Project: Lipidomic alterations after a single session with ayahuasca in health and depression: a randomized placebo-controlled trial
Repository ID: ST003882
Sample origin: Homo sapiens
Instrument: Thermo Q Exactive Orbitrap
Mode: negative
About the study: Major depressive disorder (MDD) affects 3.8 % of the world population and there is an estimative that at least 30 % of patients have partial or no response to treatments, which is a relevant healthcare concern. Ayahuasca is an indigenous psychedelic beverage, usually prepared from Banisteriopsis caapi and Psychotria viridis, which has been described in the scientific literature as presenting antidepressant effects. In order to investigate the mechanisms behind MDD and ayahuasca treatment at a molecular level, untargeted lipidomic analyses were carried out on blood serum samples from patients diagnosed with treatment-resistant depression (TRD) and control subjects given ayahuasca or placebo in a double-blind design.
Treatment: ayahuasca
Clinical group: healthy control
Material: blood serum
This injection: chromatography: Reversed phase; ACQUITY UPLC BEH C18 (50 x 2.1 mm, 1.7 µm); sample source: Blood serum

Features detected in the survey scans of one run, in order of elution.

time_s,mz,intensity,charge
84,374.9198,8.4e4,-
84,494.9077,7.6e4,-
84,417.3218,7.0e4,-
85,238.9939,1.4e5,-
85,142.9751,1.4e5,-
86,533.2755,1.5e5,1
86,147.0132,7.6e4,-
86,202.0262,6.5e4,-
87,144.0277,2.1e5,-
87,146.9609,1.6e5,-
87,689.1761,1.1e5,-
87,172.9501,9.6e4,-
87,199.0527,6.9e4,-
87,139.0231,6.9e4,-
87,167.0713,6.5e4,-
88,408.8792,9.2e4,-
88,231.9434,6.4e4,-
89,339.2901,7.0e4,-
89,197.1183,6.5e4,-
90,490.8275,7.2e4,-
90,141.0626,1.5e5,-
91,140.9730,1.6e5,-
91,169.1234,6.4e4,-
92,147.0143,7.1e4,-
93,141.0116,3.3e5,-
93,117.0193,7.0e4,-
93,469.1397,1.3e5,-
94,293.1246,3.0e5,-
94,235.1002,7.9e4,-
97,451.8748,6.4e4,-
99,172.9653,9.4e4,-
99,211.9312,8.9e4,-
99,374.9485,7.3e4,-
100,146.9196,7.4e4,-
101,141.0111,3.2e5,-
101,172.9500,9.6e4,-
101,140.9735,1.5e5,-
101,470.8278,8.9e4,-
102,332.8838,1.2e5,-
103,243.9529,7.0e4,-
103,225.1496,7.0e4,-
103,347.8781,6.4e4,-
104,229.1079,6.8e4,-
104,141.0120,2.5e5,-
104,270.9260,7.2e4,-
104,294.9426,7.1e4,-
104,123.0564,6.9e4,-
105,537.3463,7.7e4,-
105,173.0454,7.5e4,-
105,131.0350,6.4e4,-
106,229.1443,6.8e4,-
106,225.1131,6.5e4,-
107,412.8738,8.4e4,-
107,470.2779,7.0e4,-
107,171.0663,8.6e4,-
107,561.3070,8.3e4,-
109,254.9065,1.2e5,-
109,172.9516,7.3e4,-
110,357.1917,7.8e4,-
110,215.1651,7.7e4,-
110,274.8793,6.8e4,-
110,424.8560,6.6e4,-
112,172.9501,9.1e4,-
113,142.9097,9.6e4,-
113,300.0094,8.9e4,-
113,263.0125,8.1e4,-
113,327.0003,7.0e4,-
114,197.9631,2.7e5,-
114,463.0123,8.6e4,-
114,500.9158,8.5e4,-
114,475.8533,6.8e4,-
114,101.9809,6.4e4,-
115,358.9456,2.5e5,-
115,418.9670,1.5e5,-
115,469.0289,1.3e5,-
115,402.9998,1.1e5,-
115,373.0103,9.1e4,-
115,144.0277,2.4e5,-
115,230.0281,2.0e5,-
115,478.9337,1.6e5,-
115,291.0076,1.5e5,-
115,440.9489,1.2e5,-
115,231.9434,7.8e4,-
115,303.1449,6.8e4,-
118,140.9717,2.0e5,-
118,231.1752,7.0e4,-
118,534.8199,9.5e4,-
118,146.9180,9.0e4,-
118,111.0200,7.9e4,-
118,417.3220,7.0e4,-
119,257.0518,7.8e4,-
120,337.2359,6.7e4,-
121,467.3130,1.7e5,-
121,272.8832,6.8e4,-
122,456.8428,8.4e4,-
123,355.0107,7.6e4,-
123,331.1761,7.0e4,-
124,283.1914,7.3e4,-
124,319.0335,6.6e4,-
124,284.9904,6.4e4,-
124,654.8080,1.2e5,-
124,255.1237,6.5e4,-
124,230.9165,6.4e4,-
125,172.9500,9.5e4,-
125,113.0608,7.3e4,-
125,227.0924,7.1e4,-
126,376.8909,1.1e5,-
127,330.9557,1.4e5,-
127,144.0277,1.3e5,-
127,154.9951,6.6e4,-
127,141.0124,2.1e5,-
127,225.1131,6.7e4,-
129,456.8432,6.7e4,-
131,436.8581,9.4e4,-
132,172.9511,9.9e4,-
132,294.9425,9.1e4,-
132,376.9437,8.9e4,-
134,117.0558,7.2e4,-
136,231.0873,7.7e4,-
138,127.0764,6.9e4,-
140,172.1061,6.6e4,-
141,125.9000,8.7e4,-
141,149.0094,6.5e4,-
141,257.1029,7.9e4,-
141,116.0797,6.4e4,-
143,339.2901,6.5e4,-
144,307.1223,7.8e4,-
144,122.0248,7.4e4,-
144,276.9684,6.8e4,-
145,467.3123,1.8e5,-
145,117.0558,7.6e4,-
146,131.0350,8.3e4,-
146,146.9189,7.5e4,-
147,146.9599,1.6e5,-
147,172.9501,1.0e5,-
147,410.1620,7.0e4,-
147,123.0564,7.5e4,-
148,129.0193,9.7e4,-
149,245.1030,6.7e4,-
149,313.8987,6.4e4,-
150,351.2206,7.0e4,-
151,125.9001,8.9e4,-
152,357.9744,8.1e4,-
152,254.9493,6.6e4,-
152,140.9728,1.1e5,-
153,221.0666,3.4e5,-
153,310.9564,7.0e4,-
154,290.8835,6.6e4,-
155,141.0114,2.7e5,-
155,300.9120,9.3e4,-
155,412.8242,7.5e4,-
155,392.8508,7.2e4,-
155,430.8354,3.0e5,-
155,372.8650,2.4e5,-
155,508.8126,2.0e5,-
155,218.9632,1.4e5,-
155,172.9504,1.2e5,-
155,172.9655,1.1e5,-
156,117.0194,9.3e4,-
156,628.7459,8.6e4,-
158,235.9208,8.8e4,-
158,213.0768,7.2e4,-
158,494.8280,1.2e5,1
158,225.1132,6.4e4,-
159,146.9603,1.6e5,-
159,141.0260,6.9e4,-
161,294.8882,3.0e5,-
161,141.0113,3.0e5,-
161,387.2025,6.9e4,-
161,312.8988,3.2e5,-
161,572.8052,1.5e5,-
161,350.8499,9.3e4,-
163,375.1662,6.8e4,-
163,218.9990,6.6e4,-
164,141.0616,1.5e5,-
165,205.1597,3.5e5,-
165,275.9712,8.5e4,-
167,251.1482,7.3e4,-
168,146.9189,7.0e4,-
169,146.9599,1.5e5,-
169,360.8788,6.7e4,-
170,432.8324,8.0e4,-
170,175.9541,7.9e4,-
170,471.8825,6.7e4,-
171,243.1600,7.9e4,-
171,229.1080,7.4e4,-
172,448.8460,1.2e5,-
172,509.8122,7.2e4,-
172,159.9755,7.0e4,-
172,140.9722,1.4e5,-
172,452.8727,9.5e4,-
172,550.7692,8.9e4,-
172,131.0614,8.3e4,-
173,537.3468,2.9e5,-
173,470.2611,7.6e4,-
173,146.9740,7.1e4,-
174,512.8383,1.3e5,1
174,431.8349,9.6e4,-
174,417.3220,8.2e4,-
174,141.0261,7.1e4,-
